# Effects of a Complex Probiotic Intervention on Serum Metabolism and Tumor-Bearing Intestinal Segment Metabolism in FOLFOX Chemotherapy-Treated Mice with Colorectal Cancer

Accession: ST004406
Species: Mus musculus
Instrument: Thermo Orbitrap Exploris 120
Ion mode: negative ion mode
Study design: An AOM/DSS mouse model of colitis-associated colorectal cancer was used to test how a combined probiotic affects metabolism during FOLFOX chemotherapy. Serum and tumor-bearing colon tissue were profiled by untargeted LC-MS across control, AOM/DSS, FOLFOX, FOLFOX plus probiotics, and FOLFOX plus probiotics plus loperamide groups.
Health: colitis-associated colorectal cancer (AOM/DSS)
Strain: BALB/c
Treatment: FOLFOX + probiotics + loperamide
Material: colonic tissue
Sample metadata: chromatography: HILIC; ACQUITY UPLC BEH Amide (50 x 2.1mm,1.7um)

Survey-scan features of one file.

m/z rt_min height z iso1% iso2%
453.211 0.42 3.1e6 - - -
356.170 0.42 2.8e6 - - -
469.242 0.42 2.5e6 - - -
369.081 0.42 2.2e6 - - -
359.221 0.42 2.1e6 1 35 -
548.288 0.42 2.1e6 - - -
269.211 0.42 2.1e6 - - -
455.263 0.42 1.8e6 1 31 -
453.247 0.42 1.7e6 - - -
268.030 0.43 4.9e7 1 8 2
173.008 0.43 3.5e7 1 6 -
279.195 0.43 3.0e7 1 19 2
205.034 0.43 2.6e7 1 8 -
236.004 0.43 1.6e7 1 8 2
241.011 0.43 1.4e7 1 8 33
158.201 0.43 1.2e7 1 8 -
347.024 0.43 1.0e7 - - -
129.019 0.43 9.2e6 1 6 -
112.988 0.43 8.1e6 1 5 -
142.998 0.43 8.0e6 - - -
143.107 0.43 4.3e6 - - -
239.164 0.43 4.1e6 - - -
145.014 0.43 3.9e6 - - -
111.008 0.43 3.9e6 - - -
241.180 0.43 2.9e6 1 13 -
335.221 0.43 2.1e6 - - -
241.072 0.43 2.0e6 - - -
208.985 0.43 1.9e6 - - -
80.916 0.44 5.8e6 - - -
284.960 0.44 5.5e6 - - -
233.029 0.44 5.4e6 1 9 -
286.958 0.44 5.1e6 - - -
78.919 0.44 5.0e6 - - -
361.237 0.44 3.4e6 - - -
333.110 0.45 2.6e6 - - -
302.597 0.45 2.4e6 2 30 -
360.128 0.45 2.4e6 - - -
297.133 0.46 4.7e7 1 17 2
357.154 0.46 1.6e7 1 19 3
213.149 0.46 3.2e6 1 13 -
277.082 0.46 2.7e6 - - -
129.010 0.46 2.2e6 - - -
89.024 0.47 1.7e7 1 8 -
215.164 0.47 1.9e6 - - -
379.013 0.50 6.3e7 1 14 3
189.003 0.50 5.5e7 1 6 1
117.019 0.50 3.4e7 1 4 1
122.975 0.50 2.7e7 1 2 4
161.008 0.50 1.6e7 1 6 -
71.014 0.50 1.3e7 1 3 -
125.035 0.50 8.6e6 1 6 -
312.986 0.50 7.1e6 1 9 5
400.996 0.50 4.5e6 1 15 -
288.928 0.50 4.4e6 1 12 -
329.011 0.50 3.9e6 1 9 -
628.962 0.50 3.1e6 1 23 -
612.988 0.50 2.6e6 - - -
606.980 0.50 2.2e6 - - -
344.985 0.50 2.1e6 1 12 -
416.969 0.50 1.8e6 1 14 -
199.022 0.50 1.8e6 - - -
196.010 0.52 7.3e6 1 6 -
538.082 0.53 4.2e6 1 22 -
174.055 0.53 3.3e6 - - -
175.024 0.53 2.2e6 - - -
149.060 0.54 8.4e6 1 10 -
147.029 0.54 2.7e6 - - -
115.076 0.54 2.0e6 - - -
253.030 0.55 4.7e6 1 6 -
254.014 0.55 4.7e6 1 7 -
248.079 0.55 2.5e6 2 28 -
111.019 0.56 2.6e8 1 4 -
379.247 0.56 2.0e6 1 21 -
920.609 0.57 2.6e6 1 61 -
892.606 0.58 3.7e6 1 46 -
824.578 0.58 2.7e6 1 51 -
852.609 0.58 2.4e6 1 54 21
871.574 0.58 1.8e6 1 50 16
746.509 0.59 5.4e7 1 47 -
748.524 0.59 4.2e7 1 46 -
772.525 0.59 3.0e7 1 51 -
750.540 0.59 2.0e7 1 44 14
868.604 0.59 1.7e7 1 52 17
774.539 0.59 1.4e7 1 44 -
866.588 0.59 6.9e6 1 52 -
864.572 0.59 6.2e6 1 47 -
770.510 0.59 6.0e6 1 56 -
776.555 0.59 5.3e6 1 42 -
82.946 0.59 2.6e6 - - -
937.554 0.59 2.5e6 1 68 -
115.040 0.59 2.0e6 - - -
778.570 0.59 1.9e6 1 52 15
722.509 0.61 5.1e7 1 45 19
840.572 0.61 1.8e7 1 51 -
790.535 0.61 9.7e6 1 51 21
788.519 0.61 7.1e6 1 55 -
557.286 0.61 3.6e6 1 33 -
559.302 0.61 3.0e6 1 31 10
939.570 0.61 1.9e6 - - -
766.536 0.62 1.7e7 1 44 14
